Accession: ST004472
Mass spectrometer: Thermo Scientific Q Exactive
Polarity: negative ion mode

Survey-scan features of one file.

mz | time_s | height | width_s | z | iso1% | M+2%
328.058 | 849 | 3.8e5 | 13 | - | - | -
535.083 | 849 | 3.7e5 | 8 | - | - | -
359.064 | 849 | 3.5e5 | 5 | - | - | -
156.028 | 849 | 3.1e5 | 19 | - | - | -
261.059 | 849 | 2.6e5 | 8 | - | - | -
181.035 | 849 | 2.3e5 | 17 | - | - | -
786.920 | 849 | 2.3e5 | 5 | - | - | -
584.957 | 849 | 2.2e5 | 6 | - | - | -
460.962 | 849 | 2.0e5 | 9 | - | - | -
410.061 | 849 | 2.0e5 | 10 | - | - | -
117.928 | 849 | 1.9e5 | 28 | - | - | -
302.947 | 849 | 1.8e5 | 5 | - | - | -
192.988 | 849 | 1.8e5 | 11 | - | - | -
125.024 | 849 | 1.7e5 | 11 | - | - | -
296.951 | 849 | 1.7e5 | 8 | - | - | -
720.891 | 849 | 1.6e5 | 5 | - | - | -
557.065 | 849 | 1.3e5 | 10 | - | - | -
627.983 | 849 | 1.3e5 | 7 | - | - | -
176.044 | 849 | 1.3e5 | 8 | - | - | -
282.056 | 849 | 1.1e5 | 7 | - | - | -
448.004 | 850 | 7.0e5 | 10 | - | - | -
540.968 | 850 | 5.4e5 | 8 | - | - | -
585.046 | 850 | 4.0e5 | 8 | - | - | -
704.918 | 850 | 3.0e5 | 5 | - | - | -
292.020 | 850 | 2.9e5 | 6 | - | - | -
297.106 | 850 | 2.6e5 | 8 | - | - | -
826.106 | 850 | 2.5e5 | 5 | - | - | -
548.955 | 850 | 2.1e5 | 5 | - | - | -
258.047 | 850 | 2.0e5 | 10 | - | - | -
868.923 | 850 | 1.7e5 | 5 | - | - | -
301.506 | 850 | 1.7e5 | 5 | - | - | -
203.032 | 850 | 1.6e5 | 16 | - | - | -
696.930 | 850 | 1.6e5 | 6 | - | - | -
176.983 | 850 | 1.6e5 | 7 | - | - | -
384.950 | 850 | 1.5e5 | 5 | - | - | -
202.015 | 850 | 1.4e5 | 9 | - | - | -
502.955 | 850 | 1.4e5 | 8 | - | - | -
403.257 | 850 | 1.2e5 | 9 | - | - | -
303.011 | 852 | 7.6e5 | 8 | - | - | -
606.940 | 852 | 6.8e5 | 9 | - | - | -
629.010 | 852 | 4.4e5 | 6 | - | - | -
607.028 | 852 | 4.0e5 | 5 | - | - | -
466.953 | 852 | 2.2e5 | 4 | - | - | -
265.074 | 852 | 2.0e5 | 16 | - | - | -
510.962 | 852 | 1.7e5 | 4 | - | - | -
577.175 | 852 | 1.7e5 | 5 | - | - | -
306.982 | 852 | 1.5e5 | 10 | - | - | -
413.170 | 853 | 7.4e5 | 13 | - | - | -
688.944 | 853 | 6.6e5 | 9 | - | - | -
746.985 | 853 | 6.0e5 | 14 | 1 | 29 | -
770.947 | 853 | 5.5e5 | 8 | - | - | -
191.019 | 853 | 5.3e5 | 14 | - | - | -
680.956 | 853 | 5.0e5 | 9 | - | - | -
530.005 | 853 | 4.0e5 | 16 | - | - | -
568.984 | 853 | 3.7e5 | 8 | - | - | -
852.950 | 853 | 3.6e5 | 6 | - | - | -
268.041 | 853 | 3.2e5 | 12 | - | - | -
612.009 | 853 | 3.1e5 | 9 | - | - | -
318.068 | 853 | 2.9e5 | 18 | - | - | -
606.997 | 853 | 2.8e5 | 8 | - | - | -
435.151 | 853 | 2.8e5 | 9 | - | - | -
762.959 | 853 | 2.7e5 | 6 | - | - | -
314.002 | 853 | 2.5e5 | 6 | - | - | -
495.173 | 853 | 2.4e5 | 8 | - | - | -
546.074 | 853 | 2.2e5 | 8 | - | - | -
236.015 | 853 | 2.2e5 | 9 | - | - | -
201.020 | 853 | 2.2e5 | 12 | - | - | -
265.016 | 853 | 1.6e5 | 9 | - | - | -
486.982 | 853 | 1.2e5 | 8 | - | - | -
353.149 | 854 | 6.8e5 | 14 | - | - | -
836.977 | 854 | 6.6e5 | 9 | - | - | -
122.022 | 854 | 6.1e5 | 18 | - | - | -
828.988 | 854 | 4.6e5 | 8 | - | - | -
630.959 | 854 | 3.7e5 | 6 | - | - | -
368.976 | 854 | 3.7e5 | 9 | - | - | -
350.044 | 854 | 2.5e5 | 10 | - | - | -
432.045 | 854 | 2.5e5 | 10 | - | - | -
295.004 | 854 | 2.3e5 | 13 | - | - | -
320.816 | 854 | 1.9e5 | 10 | - | - | -
450.979 | 855 | 3.5e5 | 9 | - | - | -
532.981 | 855 | 3.1e5 | 9 | - | - | -
478.910 | 855 | 2.6e5 | 8 | - | - | -
347.045 | 855 | 2.3e5 | 14 | - | - | -
642.916 | 855 | 2.3e5 | 5 | - | - | -
200.972 | 855 | 2.3e5 | 18 | - | - | -
198.074 | 855 | 2.1e5 | 9 | - | - | -
228.118 | 855 | 2.0e5 | 24 | - | - | -
347.020 | 855 | 1.9e5 | 10 | - | - | -
314.905 | 857 | 3.8e5 | 9 | - | - | -
396.908 | 857 | 3.4e5 | 12 | - | - | -
614.985 | 857 | 3.3e5 | 13 | - | - | -
560.914 | 857 | 3.3e5 | 10 | - | - | -
381.937 | 857 | 2.1e5 | 16 | - | - | -
306.066 | 858 | 3.6e5 | 7 | - | - | -
382.933 | 858 | 2.6e5 | 12 | - | - | -
301.004 | 858 | 2.5e5 | 8 | - | - | -
307.997 | 858 | 1.8e5 | 37 | - | - | -
279.021 | 858 | 1.8e5 | 5 | - | - | -
400.071 | 858 | 1.7e5 | 10 | - | - | -
97.000 | 859 | 7.2e5 | 15 | - | - | -
480.023 | 859 | 6.6e5 | 9 | - | - | -
198.917 | 859 | 5.0e5 | 16 | - | - | -
693.064 | 859 | 4.8e5 | 7 | - | - | -
775.067 | 859 | 4.7e5 | 8 | - | - | -
604.877 | 859 | 4.3e5 | 11 | - | - | -
544.038 | 859 | 3.6e5 | 8 | - | - | -
154.928 | 859 | 3.4e5 | 12 | - | - | -
671.082 | 859 | 3.4e5 | 8 | - | - | -
764.050 | 859 | 3.3e5 | 7 | - | - | -
626.041 | 859 | 3.1e5 | 11 | - | - | -
458.000 | 859 | 2.7e5 | 7 | - | - | -
283.108 | 859 | 2.7e5 | 15 | - | - | -
742.066 | 859 | 2.6e5 | 7 | - | - | -
78.981 | 859 | 2.6e5 | 12 | - | - | -
768.883 | 859 | 2.4e5 | 13 | - | - | -
521.526 | 859 | 2.4e5 | 9 | - | - | -
857.068 | 859 | 2.3e5 | 9 | - | - | -
80.963 | 859 | 1.9e5 | 17 | - | - | -
260.892 | 861 | 6.9e5 | 15 | - | - | -
98.974 | 861 | 4.0e5 | 16 | - | - | -
547.944 | 861 | 3.3e5 | 7 | - | - | -
179.048 | 861 | 3.2e5 | 19 | - | - | -
530.970 | 861 | 2.6e5 | 20 | - | - | -
819.028 | 861 | 2.4e5 | 5 | - | - | -
491.014 | 861 | 2.4e5 | 7 | - | - | -
340.916 | 861 | 2.1e5 | 15 | - | - | -
599.936 | 861 | 2.1e5 | 9 | - | - | -
696.023 | 861 | 2.1e5 | 7 | - | - | -
570.010 | 861 | 1.2e5 | 16 | - | - | -
358.953 | 862 | 7.7e5 | 16 | - | - | -
263.475 | 862 | 6.4e5 | 12 | - | - | -
730.928 | 862 | 6.1e5 | 20 | - | - | -
812.931 | 862 | 6.0e5 | 23 | - | - | -
265.042 | 862 | 5.9e5 | 17 | - | - | -
614.019 | 862 | 5.7e5 | 7 | - | - | -
238.910 | 862 | 4.7e5 | 13 | - | - | -
532.016 | 862 | 4.5e5 | 8 | - | - | -
655.020 | 862 | 4.3e5 | 5 | - | - | -
522.874 | 862 | 4.1e5 | 9 | - | - | -
293.486 | 862 | 3.9e5 | 8 | - | - | -
160.962 | 862 | 3.7e5 | 16 | - | - | -
220.899 | 862 | 3.6e5 | 12 | - | - | -
923.097 | 862 | 3.5e5 | 9 | - | - | -
520.480 | 862 | 3.3e5 | 11 | - | - | -
588.946 | 862 | 3.1e5 | 13 | - | - | -
283.028 | 862 | 2.9e5 | 16 | - | - | -
463.940 | 862 | 2.8e5 | 9 | - | - | -
550.450 | 862 | 2.8e5 | 9 | - | - | -
643.485 | 862 | 2.6e5 | 15 | - | - | -
252.490 | 862 | 2.6e5 | 7 | - | - | -
632.452 | 862 | 2.3e5 | 5 | - | - | -
140.910 | 862 | 2.1e5 | 16 | - | - | -
280.921 | 862 | 2.0e5 | 7 | - | - | -
640.982 | 862 | 1.3e5 | 7 | - | - | -
673.455 | 862 | 1.3e5 | 9 | - | - | -
708.945 | 863 | 8.7e5 | 20 | - | - | -
648.925 | 863 | 7.7e5 | 19 | - | - | -
558.935 | 863 | 5.6e5 | 5 | - | - | -
479.479 | 863 | 4.4e5 | 7 | - | - | -
468.446 | 863 | 4.4e5 | 12 | - | - | -
418.890 | 863 | 4.3e5 | 9 | - | - | -
591.451 | 863 | 4.3e5 | 7 | 2 | 109 | -
509.447 | 863 | 4.3e5 | 7 | - | - | -
440.872 | 863 | 4.0e5 | 13 | - | - | -
521.024 | 863 | 3.8e5 | 12 | - | - | -
681.939 | 863 | 3.6e5 | 11 | - | - | -
561.482 | 863 | 3.6e5 | 12 | - | - | -
258.912 | 863 | 3.4e5 | 12 | - | - | -
774.891 | 863 | 3.2e5 | 16 | - | - | -
573.017 | 863 | 3.2e5 | 9 | - | - | -
336.887 | 863 | 3.2e5 | 11 | - | - | -
610.928 | 863 | 3.1e5 | 8 | - | - | -
358.869 | 863 | 3.0e5 | 8 | - | - | -
623.981 | 863 | 3.0e5 | 7 | - | - | -
517.934 | 863 | 2.9e5 | 9 | - | - | -
735.938 | 863 | 2.8e5 | 12 | - | - | -
500.893 | 863 | 2.7e5 | 12 | - | - | -
577.913 | 863 | 2.7e5 | 8 | - | - | -
457.954 | 863 | 1.5e5 | 13 | - | - | -
872.953 | 863 | 1.5e5 | 9 | - | - | -
647.927 | 863 | 1.2e5 | 7 | - | - | -
540.003 | 863 | 1.1e5 | 7 | - | - | -
386.942 | 865 | 5.9e5 | 16 | - | - | -
834.913 | 865 | 5.0e5 | 13 | - | - | -
509.989 | 865 | 4.2e5 | 16 | - | - | -
795.960 | 865 | 3.8e5 | 13 | - | - | -
790.948 | 865 | 3.7e5 | 11 | - | - | -
734.963 | 865 | 3.7e5 | 11 | - | - | -
602.483 | 865 | 3.5e5 | 9 | 2 | 37 | -
692.888 | 865 | 3.3e5 | 7 | - | - | -
640.938 | 865 | 3.3e5 | 9 | - | - | -
629.948 | 865 | 3.0e5 | 17 | - | - | -
438.477 | 865 | 2.8e5 | 8 | - | - | -
499.457 | 865 | 1.4e5 | 13 | - | - | -
487.923 | 865 | 1.3e5 | 11 | - | - | -
582.895 | 865 | 1.1e5 | 12 | - | - | -
621.960 | 866 | 8.0e5 | 13 | - | - | -
198.975 | 866 | 6.3e5 | 34 | - | - | -
141.965 | 866 | 5.0e5 | 15 | - | - | -
569.926 | 866 | 3.6e5 | 5 | - | - | -
